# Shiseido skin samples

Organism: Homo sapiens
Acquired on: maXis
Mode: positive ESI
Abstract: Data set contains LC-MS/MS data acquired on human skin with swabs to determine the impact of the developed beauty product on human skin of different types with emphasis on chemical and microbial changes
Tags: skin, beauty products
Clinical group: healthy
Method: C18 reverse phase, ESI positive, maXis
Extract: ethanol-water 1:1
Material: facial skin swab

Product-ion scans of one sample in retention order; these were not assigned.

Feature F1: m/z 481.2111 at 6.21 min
133.084:199
147.096:54
207.052:70
227.198:999
251.087:65
275.853:52
307.851:72
309.290:48
312.186:64
327.210:49
331.219:64
375.240:75
401.253:75
450.279:79
461.246:215
461.759:88
479.016:71
481.213:867

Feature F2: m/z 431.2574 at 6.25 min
89.058:65
133.085:71
199.148:32
215.928:39
227.200:636
228.195:70
233.070:33
248.116:39
311.191:34
311.828:36
321.112:38
337.172:38
407.187:37
420.280:33
428.251:39
428.755:229
429.259:48
431.259:999

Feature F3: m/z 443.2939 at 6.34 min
193.951:86
222.126:101
283.246:57
303.175:69
336.865:63
367.153:80
369.172:74
401.172:202
402.170:72
414.300:55
419.178:75
421.171:85
424.058:76
437.187:86
438.190:59
439.514:78
441.764:65
443.295:999

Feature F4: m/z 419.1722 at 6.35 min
112.969:276
153.022:260
222.974:263
275.099:268
298.988:257
321.379:236
343.960:300
354.326:247
355.118:206
358.183:233
360.379:316
365.150:260
383.160:919
384.166:230
391.873:220
401.170:999
402.176:362
410.036:305

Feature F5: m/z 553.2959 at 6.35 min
133.087:164
185.079:132
188.107:148
196.045:129
228.205:132
241.041:178
243.122:186
281.886:183
368.318:157
400.132:148
473.345:999
474.341:316
474.377:162
476.938:151
504.949:230
536.798:151
546.651:168
551.340:164

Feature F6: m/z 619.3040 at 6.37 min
95.088:18
113.125:21
177.111:22
239.094:22
239.936:20
244.927:20
309.946:18
416.870:27
470.749:28
489.310:21
499.360:135
507.325:20
558.771:18
585.559:18
591.074:20
611.734:23
617.017:24
619.309:999

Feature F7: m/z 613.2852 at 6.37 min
189.041:201
206.145:86
219.091:76
233.068:81
251.079:182
277.095:253
310.887:113
331.219:87
401.256:135
417.231:78
437.835:76
445.287:116
451.979:82
453.201:76
533.336:329
535.315:78
610.032:81
613.290:999

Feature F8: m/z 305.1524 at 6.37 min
139.066:657
241.063:999
257.106:882
271.935:666
286.735:162
303.140:432

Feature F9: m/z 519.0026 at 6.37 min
113.024:158
133.085:176
294.887:185
319.191:185
358.200:148
375.177:150
397.458:154
432.978:169
433.476:215
442.470:170
452.830:170
461.989:193
498.494:261
507.502:999
509.799:204
516.300:165
516.501:278
517.364:413

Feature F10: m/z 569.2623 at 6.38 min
233.069:145
244.877:122
266.948:111
287.186:132
309.278:254
325.333:154
351.135:128
357.222:113
395.835:187
483.851:248
489.311:474
489.343:222
490.320:187
538.708:133
539.314:217
539.636:230
545.063:119
569.265:999

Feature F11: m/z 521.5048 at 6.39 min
81.030:394
224.164:310
228.986:413
247.931:907
306.866:306
312.831:324
364.148:347
367.376:361
395.477:295
466.315:387
477.471:439
498.494:394
498.526:324
505.789:394
507.495:999
508.009:693
512.149:439
519.342:332

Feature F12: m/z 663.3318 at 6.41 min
133.087:31
161.103:38
184.071:29
188.101:35
265.157:33
309.272:33
329.892:35
449.021:31
488.585:31
510.716:36
543.390:89
545.383:35
562.393:37
583.445:37
602.173:30
608.362:33
645.434:31
663.335:999

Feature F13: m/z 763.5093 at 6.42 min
87.042:165
254.146:178
286.055:158
286.707:189
353.228:206
395.958:230
413.822:213
452.822:156
497.824:248
587.605:180
630.861:173
686.906:217
713.475:187
760.121:167
760.497:211
760.988:158
761.492:211
763.519:999

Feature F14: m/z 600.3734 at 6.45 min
89.062:63
117.086:66
133.086:83
151.094:68
167.173:58
213.222:54
273.112:58
329.651:52
382.251:81
389.816:53
389.852:66
413.797:72
448.307:55
493.487:68
597.358:122
597.861:83
598.407:78
600.374:999

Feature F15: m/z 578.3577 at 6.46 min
85.100:286
133.101:471
149.060:295
195.121:303
221.133:418
240.157:264
249.121:278
276.155:278
283.179:283
333.183:637
479.226:365
513.307:281
568.301:340
569.296:314
572.992:379
575.363:505
575.892:502
576.385:999

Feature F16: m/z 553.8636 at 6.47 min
117.089:420
133.087:651
171.062:382
188.102:375
228.140:405
263.916:412
301.279:522
333.189:768
345.790:477
386.471:454
429.662:375
512.517:371
520.272:378
537.987:356
539.009:443
546.367:412
551.359:999
552.360:401

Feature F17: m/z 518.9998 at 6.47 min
83.089:307
89.057:503
117.098:269
133.085:340
221.136:463
234.976:267
322.144:340
354.836:257
388.895:282
428.249:272
476.278:312
488.306:277
493.999:264
498.526:307
507.498:999
516.286:274
517.388:375
519.003:470

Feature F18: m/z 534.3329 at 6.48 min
85.102:34
97.105:40
257.247:36
268.077:66
269.121:43
303.197:43
328.672:36
341.855:36
347.213:36
375.200:43
377.213:60
380.852:48
468.795:46
485.279:37
531.324:170
531.848:68
532.335:72
534.337:999

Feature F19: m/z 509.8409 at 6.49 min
84.089:250
107.068:260
133.084:316
177.110:350
184.102:273
188.099:280
210.116:278
241.219:318
254.150:260
257.242:267
417.236:399
488.441:297
498.493:372
501.326:271
507.324:792
507.496:574
507.877:246
509.843:999

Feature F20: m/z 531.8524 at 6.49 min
133.084:493
177.114:709
183.147:520
227.188:513
246.159:520
273.854:742
275.081:554
341.934:716
368.831:884
428.840:540
483.437:635
498.496:810
507.504:972
507.767:621
514.277:520
519.507:661
524.339:540
529.337:999

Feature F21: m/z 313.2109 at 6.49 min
200.993:95
228.844:102
250.862:121
262.171:190
296.103:197
301.193:97
311.257:55
313.212:999

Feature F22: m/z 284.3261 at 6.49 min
127.978:111
133.092:95
157.022:83
208.902:88
247.237:84
266.914:77
267.173:59
269.915:109
272.777:20
284.330:999

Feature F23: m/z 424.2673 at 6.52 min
89.061:128
97.099:31
133.087:51
154.932:31
158.049:32
167.164:45
188.099:51
239.152:56
249.117:40
322.305:33
328.209:39
329.190:38
360.068:37
369.178:32
375.240:32
421.767:159
422.263:44
424.271:999

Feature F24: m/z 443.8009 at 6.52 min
80.950:421
133.084:999
205.088:643
286.074:378
286.188:378
289.172:421
301.273:378
306.146:382
316.219:452
351.206:756
385.178:495
399.244:474
411.260:448
421.258:512
421.772:400
435.290:400
436.285:452
441.271:404

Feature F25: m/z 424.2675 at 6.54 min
89.058:68
133.086:74
177.112:76
200.111:60
239.152:85
240.169:58
261.174:37
277.000:47
277.077:35
283.164:35
329.695:85
367.180:44
385.169:61
401.177:58
411.181:55
413.775:44
421.755:98
424.270:999

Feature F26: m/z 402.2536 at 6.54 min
109.100:58
133.087:43
169.190:44
248.072:48
263.144:65
308.148:44
332.175:58
349.182:49
366.152:39
377.732:47
378.261:55
385.183:87
392.027:42
399.252:48
399.747:112
400.248:158
400.743:39
402.256:999

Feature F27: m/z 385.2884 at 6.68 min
127.147:7
155.145:7
197.085:7
258.091:7
275.102:5
280.914:6
297.208:5
316.888:7
339.385:7
363.229:6
383.184:120
383.260:5
383.317:6
383.417:7
385.291:999

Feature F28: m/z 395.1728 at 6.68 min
167.100:105
178.059:226
181.054:135
190.950:119
201.988:111
222.904:164
271.195:127
290.204:111
297.209:154
310.924:205
315.219:999
333.228:574
351.238:164
369.220:153
377.175:313
378.173:146
393.221:140
395.178:986

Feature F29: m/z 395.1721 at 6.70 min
161.007:269
163.098:276
210.102:250
219.116:306
227.200:220
251.170:319
251.216:246
267.167:256
287.188:292
288.190:237
289.205:936
297.199:240
313.218:345
315.222:687
333.226:999
361.242:263
377.318:335
393.205:276

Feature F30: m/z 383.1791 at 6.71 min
207.048:119
217.081:62
233.081:51
268.900:76
270.181:62
274.854:62
283.128:53
287.171:77
288.039:64
302.273:54
311.094:49
339.211:44
348.224:39
348.847:32
366.309:52
381.270:34
381.329:58
383.182:999

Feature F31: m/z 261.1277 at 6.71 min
166.862:52
183.073:46
183.136:39
207.953:52
222.078:56
231.116:20
261.131:999

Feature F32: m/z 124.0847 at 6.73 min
105.005:113
107.059:152
114.955:21
124.087:999

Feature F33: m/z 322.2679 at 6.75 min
98.985:98
283.137:110
305.236:77
322.267:999

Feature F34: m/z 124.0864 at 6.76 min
107.060:249
124.088:999

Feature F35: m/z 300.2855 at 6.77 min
202.875:42
221.222:35
241.946:35
272.166:15
280.148:38
280.903:27
281.903:19
283.193:23
283.262:127
298.749:19
300.287:999

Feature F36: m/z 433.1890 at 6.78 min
291.020:132
313.098:114
314.846:117
318.828:169
341.100:176
372.014:178
373.845:218
395.178:132
397.172:361
399.336:169
413.179:119
413.300:147
415.076:154
415.186:568
417.200:301
431.237:145
431.286:141
433.191:999

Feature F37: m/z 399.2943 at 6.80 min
89.944:55
203.026:55
204.915:98
209.134:91
243.186:90
243.857:48
255.088:96
286.832:94
305.027:91
320.176:106
339.102:64
339.264:999
340.261:117
370.755:95
382.024:45
384.241:58
397.222:56
397.340:48

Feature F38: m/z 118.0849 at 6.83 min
118.035:214
118.086:999

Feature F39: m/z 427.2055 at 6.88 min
142.940:79
163.116:32
202.104:42
231.054:38
235.119:48
247.132:25
264.905:33
295.340:10
300.950:63
309.893:53
319.259:30
326.275:42
355.237:32
362.867:30
388.892:27
421.210:6
427.209:999

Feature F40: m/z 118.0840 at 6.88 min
100.091:80
118.087:999

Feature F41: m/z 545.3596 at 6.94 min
89.060:51
102.067:69
197.063:55
202.085:49
203.182:56
254.881:49
255.129:53
273.103:72
311.296:72
350.858:68
367.265:53
440.323:53
443.512:52
471.330:999
472.336:238
472.368:68
508.816:52
545.366:245

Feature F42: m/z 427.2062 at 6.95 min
80.956:60
93.066:79
95.084:82
133.086:80
160.944:60
193.094:67
212.925:60
261.216:71
285.276:66
288.918:65
301.259:72
310.126:55
331.210:71
397.875:59
409.312:68
415.069:113
425.291:74
427.207:999

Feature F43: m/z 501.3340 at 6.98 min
166.120:42
227.082:72
253.052:44
285.113:82
311.290:61
366.304:43
427.304:999
428.032:58
428.312:183
431.345:51
432.920:39
442.247:38
446.843:52
473.739:52
480.326:40
487.234:49
499.366:50
501.334:212

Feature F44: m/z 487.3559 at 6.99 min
169.089:89
235.087:80
269.236:85
311.905:101
368.878:65
377.374:99
404.280:71
425.332:73
427.221:101
441.304:82
453.788:58
458.818:90
462.868:80
467.220:80
479.558:140
485.115:649
485.254:76
487.356:999

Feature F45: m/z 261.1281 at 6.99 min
221.926:123
250.881:114
261.130:999

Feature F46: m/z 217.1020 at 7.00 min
133.930:89
180.923:81
198.151:95
217.104:999

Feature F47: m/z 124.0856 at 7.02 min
97.075:136
124.086:999

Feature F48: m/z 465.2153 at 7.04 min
177.108:84
271.192:195
273.897:113
285.176:83
287.182:78
289.210:171
315.228:210
316.240:78
335.006:97
341.248:82
360.257:279
369.295:354
377.257:118
385.272:141
403.265:117
449.131:108
449.274:86
465.219:999

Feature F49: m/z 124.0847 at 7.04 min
88.962:108
124.087:999

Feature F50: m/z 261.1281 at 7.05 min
184.099:71
186.989:49
210.930:53
215.077:46
242.792:13
261.129:999

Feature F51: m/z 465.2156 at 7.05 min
213.111:102
237.219:82
253.183:138
271.195:123
287.204:112
289.198:108
315.217:225
316.215:85
359.250:134
369.297:240
371.372:97
383.243:145
383.309:98
385.269:101
403.265:159
404.269:97
450.267:101
465.219:999

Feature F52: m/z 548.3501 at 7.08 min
89.059:227
157.123:233
177.108:275
207.082:246
374.768:319
403.954:178
428.234:201
439.243:212
453.318:298
471.329:664
472.328:418
521.253:241
540.396:243
545.362:999
545.413:316
546.370:732
546.410:191
546.808:230

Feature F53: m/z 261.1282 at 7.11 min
164.110:577
178.998:702
183.101:554
219.123:999
221.149:257
230.919:772
242.089:609
259.242:250

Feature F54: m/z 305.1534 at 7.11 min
196.068:775
208.210:202
269.070:999
301.787:539
303.176:977

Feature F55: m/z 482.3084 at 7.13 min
85.108:70
107.070:143
133.088:92
169.051:89
273.211:71
307.126:78
373.210:91
373.705:105
429.234:75
457.287:68
458.833:66
471.825:80
479.299:105
479.795:70
480.286:68
480.404:85
480.807:96
482.313:999

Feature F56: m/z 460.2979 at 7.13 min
89.058:125
127.150:54
133.086:131
219.126:66
223.161:48
242.989:63
285.274:52
343.147:71
351.204:109
376.978:60
384.282:52
419.212:52
431.348:53
457.286:50
457.328:83
458.228:69
458.319:98
460.300:999

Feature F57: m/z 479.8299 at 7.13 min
121.101:890
133.095:745
145.085:881
170.034:772
178.124:945
212.096:600
270.874:745
297.229:600
298.163:999
333.745:863
337.201:908
344.203:645
373.723:600
391.337:654
419.321:590
430.898:654
449.796:808
467.293:645

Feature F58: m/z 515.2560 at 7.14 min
133.089:999
189.113:338
217.087:373
241.253:249
332.178:350
341.320:435
395.311:264
395.906:439
429.291:330
429.839:338
435.364:579
436.311:288
436.370:307
446.312:377
480.305:272
513.236:385
513.318:260
513.414:361

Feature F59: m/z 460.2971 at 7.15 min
89.062:118
97.102:54
102.065:61
133.089:92
166.092:96
177.095:50
262.124:69
329.199:52
353.370:54
372.721:69
384.279:73
386.724:60
437.229:49
449.309:123
457.314:67
457.351:50
458.322:126
460.299:999

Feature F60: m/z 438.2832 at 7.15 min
89.050:76
107.069:85
109.099:91
133.085:84
139.146:139
177.112:115
249.160:91
327.143:84
330.215:87
361.070:85
391.194:103
410.865:87
413.771:78
434.513:84
435.286:86
436.287:115
436.322:67
438.286:999
